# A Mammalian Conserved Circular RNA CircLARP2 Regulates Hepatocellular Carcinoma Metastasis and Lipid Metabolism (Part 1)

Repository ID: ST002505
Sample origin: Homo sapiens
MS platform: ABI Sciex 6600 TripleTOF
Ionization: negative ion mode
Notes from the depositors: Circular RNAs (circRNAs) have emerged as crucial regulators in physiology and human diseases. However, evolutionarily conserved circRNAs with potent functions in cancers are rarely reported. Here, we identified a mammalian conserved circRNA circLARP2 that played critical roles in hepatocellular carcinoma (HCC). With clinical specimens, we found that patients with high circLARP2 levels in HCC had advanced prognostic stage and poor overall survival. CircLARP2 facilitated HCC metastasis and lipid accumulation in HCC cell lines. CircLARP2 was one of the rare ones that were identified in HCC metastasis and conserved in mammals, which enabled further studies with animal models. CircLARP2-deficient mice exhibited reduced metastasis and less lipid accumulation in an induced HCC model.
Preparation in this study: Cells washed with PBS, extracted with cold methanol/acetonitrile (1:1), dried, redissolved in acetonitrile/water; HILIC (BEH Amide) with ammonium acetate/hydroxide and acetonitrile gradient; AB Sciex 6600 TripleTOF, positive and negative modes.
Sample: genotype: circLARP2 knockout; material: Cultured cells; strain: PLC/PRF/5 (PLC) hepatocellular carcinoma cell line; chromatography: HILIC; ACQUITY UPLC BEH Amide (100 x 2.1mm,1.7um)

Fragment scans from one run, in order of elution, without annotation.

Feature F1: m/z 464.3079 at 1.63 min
{"peak_list": [[100.935, 0.209], [115.043, 0.209], [129.055, 0.209], [166.051, 0.209], [167.008, 0.209], [168.061, 0.209], [353.040, 0.313], [375.029, 0.522], [391.011, 0.313], [464.307, 1.000]]}

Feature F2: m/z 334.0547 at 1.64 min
{"peak_list": [[71.987, 0.100], [74.007, 1.000], [75.006, 0.299], [115.037, 0.199], [119.946, 0.100], [129.050, 0.100], [168.069, 0.100], [172.034, 0.100], [192.044, 0.100], [193.041, 0.100]]}

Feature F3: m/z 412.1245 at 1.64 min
{"peak_list": [[71.052, 0.052], [79.964, 0.035], [115.041, 1.000], [212.076, 0.052], [353.042, 0.157], [354.048, 0.311], [355.049, 0.069], [375.031, 0.337], [376.036, 0.421], [377.023, 0.069]]}

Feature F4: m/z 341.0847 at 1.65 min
{"peak_list": [[59.013, 0.500], [115.043, 0.500], [129.060, 1.000], [139.988, 0.500], [211.025, 0.500]]}

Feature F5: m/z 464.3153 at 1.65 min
{"peak_list": [[96.957, 0.333], [100.932, 0.667], [115.040, 0.333], [129.052, 0.333], [146.076, 0.333], [189.015, 0.333], [353.037, 0.333], [375.020, 0.667], [390.999, 1.000]]}

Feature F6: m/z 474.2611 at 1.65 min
{"peak_list": [[115.032, 0.115], [134.046, 0.115], [152.997, 0.115], [177.085, 0.115], [192.005, 0.231], [192.017, 0.231], [281.250, 1.000], [354.038, 0.115], [474.266, 0.461]]}

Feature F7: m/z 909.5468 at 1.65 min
{"peak_list": [[129.047, 0.102], [129.060, 0.102], [375.026, 0.102], [730.559, 0.585], [730.597, 0.307], [744.549, 0.205], [804.498, 0.205], [804.554, 0.205], [804.597, 0.410], [909.549, 1.000]]}

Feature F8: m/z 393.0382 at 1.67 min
{"peak_list": [[59.009, 0.164], [74.010, 0.164], [115.037, 0.328], [129.048, 0.164], [192.050, 0.656], [241.054, 0.164], [241.080, 1.000], [255.088, 0.164], [271.058, 0.164], [283.091, 0.656]]}

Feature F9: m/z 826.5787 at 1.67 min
{"peak_list": [[94.930, 0.667], [375.012, 0.333], [393.011, 0.667], [674.482, 0.333], [744.560, 0.333], [751.531, 0.333], [752.537, 1.000], [753.528, 0.333], [766.525, 0.333], [776.551, 0.667]]}

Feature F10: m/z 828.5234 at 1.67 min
{"peak_list": [[281.245, 0.202], [746.505, 0.404], [746.532, 0.202], [754.527, 0.404], [754.562, 1.000], [754.585, 0.505], [768.533, 0.202], [776.551, 0.202], [778.585, 0.303], [828.532, 0.404]]}

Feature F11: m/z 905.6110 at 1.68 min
{"peak_list": [[115.038, 0.250], [146.022, 0.250], [146.960, 0.250], [148.037, 0.250], [327.228, 0.250], [776.508, 0.250], [776.555, 1.000], [776.579, 0.500], [850.524, 0.500], [905.621, 0.750]]}

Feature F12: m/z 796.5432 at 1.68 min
{"peak_list": [[110.985, 0.100], [167.010, 0.132], [239.236, 0.100], [255.230, 0.066], [281.250, 0.166], [407.247, 0.166], [714.493, 0.100], [744.545, 1.000], [745.562, 0.100], [746.544, 0.514]]}

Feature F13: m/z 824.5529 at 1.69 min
{"peak_list": [[61.990, 0.106], [121.944, 0.106], [303.235, 0.106], [327.218, 0.106], [742.515, 0.106], [750.531, 1.000], [750.577, 0.106], [751.540, 0.106], [774.521, 0.162], [774.545, 0.268]]}

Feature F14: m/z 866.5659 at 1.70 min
{"peak_list": [[61.993, 0.078], [115.037, 0.078], [303.228, 0.149], [776.536, 0.227], [776.572, 0.227], [792.539, 1.000], [792.594, 0.411], [793.528, 0.149], [793.552, 0.149], [816.539, 0.376]]}

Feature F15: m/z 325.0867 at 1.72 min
{"peak_list": [[59.016, 0.600], [61.991, 0.400], [115.037, 0.400], [129.055, 0.600], [181.156, 0.400], [225.104, 0.600], [225.149, 0.400], [236.066, 0.600], [263.088, 0.800], [281.092, 1.000]]}

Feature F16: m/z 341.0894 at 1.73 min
{"peak_list": [[59.013, 0.333], [61.988, 0.667], [94.981, 0.667], [95.937, 0.333], [115.034, 0.333], [115.049, 0.667], [139.986, 0.667], [146.074, 0.333], [146.086, 1.000], [191.072, 0.333]]}

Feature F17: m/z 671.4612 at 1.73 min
{"peak_list": [[253.217, 1.000], [281.245, 0.500], [341.082, 0.500]]}

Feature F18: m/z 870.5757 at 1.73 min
{"peak_list": [[111.025, 0.046], [253.220, 0.069], [255.238, 0.046], [327.235, 0.046], [716.507, 1.000], [717.519, 0.046], [744.534, 0.046], [744.553, 0.046], [790.526, 0.205], [796.582, 0.069]]}

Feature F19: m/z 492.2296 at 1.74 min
{"peak_list": [[61.988, 0.200], [353.042, 1.000], [353.076, 0.400], [354.048, 0.600], [354.059, 0.600], [355.062, 0.400], [375.018, 0.600], [376.022, 1.000], [377.026, 0.600], [407.258, 0.400]]}

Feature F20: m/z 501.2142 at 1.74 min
{"peak_list": [[59.013, 0.042], [96.963, 0.127], [129.060, 0.085], [146.969, 0.042], [167.012, 0.042], [192.046, 0.085], [353.042, 0.127], [375.023, 0.127], [407.241, 0.085], [501.209, 1.000]]}

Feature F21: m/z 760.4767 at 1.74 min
{"peak_list": [[253.215, 0.295], [281.250, 0.442], [282.252, 0.442], [283.235, 0.295], [327.228, 1.000], [686.512, 0.737], [687.517, 0.442], [687.558, 0.979], [756.536, 0.737], [760.476, 0.737]]}

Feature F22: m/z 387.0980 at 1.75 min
{"peak_list": [[59.013, 0.500], [141.014, 0.500], [157.071, 0.500], [174.056, 1.000], [255.106, 0.500], [255.128, 0.500], [281.038, 0.500]]}

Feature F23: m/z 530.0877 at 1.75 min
{"peak_list": [[129.056, 0.250], [146.964, 0.250], [281.240, 0.500], [287.136, 0.250], [305.244, 0.250], [375.020, 0.500], [376.025, 0.500], [457.077, 0.500], [486.095, 1.000], [530.082, 0.750]]}

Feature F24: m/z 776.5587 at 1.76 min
{"peak_list": [[253.213, 0.128], [303.232, 0.086], [327.220, 0.086], [329.239, 0.086], [490.327, 0.086], [702.520, 0.344], [702.549, 0.599], [703.511, 0.086], [716.540, 0.128], [776.559, 1.000]]}

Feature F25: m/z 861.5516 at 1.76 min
{"peak_list": [[115.041, 0.286], [116.928, 0.143], [129.053, 0.429], [130.056, 0.286], [253.224, 0.143], [329.246, 0.286], [702.527, 0.714], [702.557, 0.286], [716.544, 0.286], [776.567, 1.000]]}

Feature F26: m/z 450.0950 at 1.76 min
{"peak_list": [[61.990, 1.000], [114.037, 0.200], [169.101, 0.800], [174.058, 0.600], [199.023, 0.400], [243.010, 0.400], [259.044, 0.400], [287.141, 0.800], [375.045, 0.400], [390.999, 0.400]]}

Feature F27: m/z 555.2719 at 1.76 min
{"peak_list": [[78.958, 0.333], [255.110, 0.333], [259.026, 0.333], [281.243, 1.000], [282.247, 0.333], [287.136, 0.667], [327.220, 0.333], [352.269, 0.333], [353.036, 0.667], [375.023, 0.667]]}

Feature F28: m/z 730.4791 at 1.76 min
{"peak_list": [[241.213, 0.250], [255.231, 0.500], [267.233, 0.750], [281.243, 0.500], [287.138, 0.250], [353.055, 1.000], [354.030, 0.250], [354.043, 0.500], [355.033, 0.250], [375.034, 0.500]]}

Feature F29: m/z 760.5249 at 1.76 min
{"peak_list": [[241.217, 0.126], [255.231, 0.126], [267.215, 0.126], [267.229, 0.126], [327.238, 0.378], [686.523, 0.504], [687.521, 0.504], [730.506, 0.501], [730.555, 0.784], [760.526, 1.000]]}

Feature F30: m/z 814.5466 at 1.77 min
{"peak_list": [[115.038, 0.239], [375.018, 0.239], [686.523, 0.239], [687.565, 0.358], [730.513, 0.239], [730.563, 0.239], [740.517, 1.000], [760.460, 0.239], [760.487, 0.477], [760.526, 0.358]]}
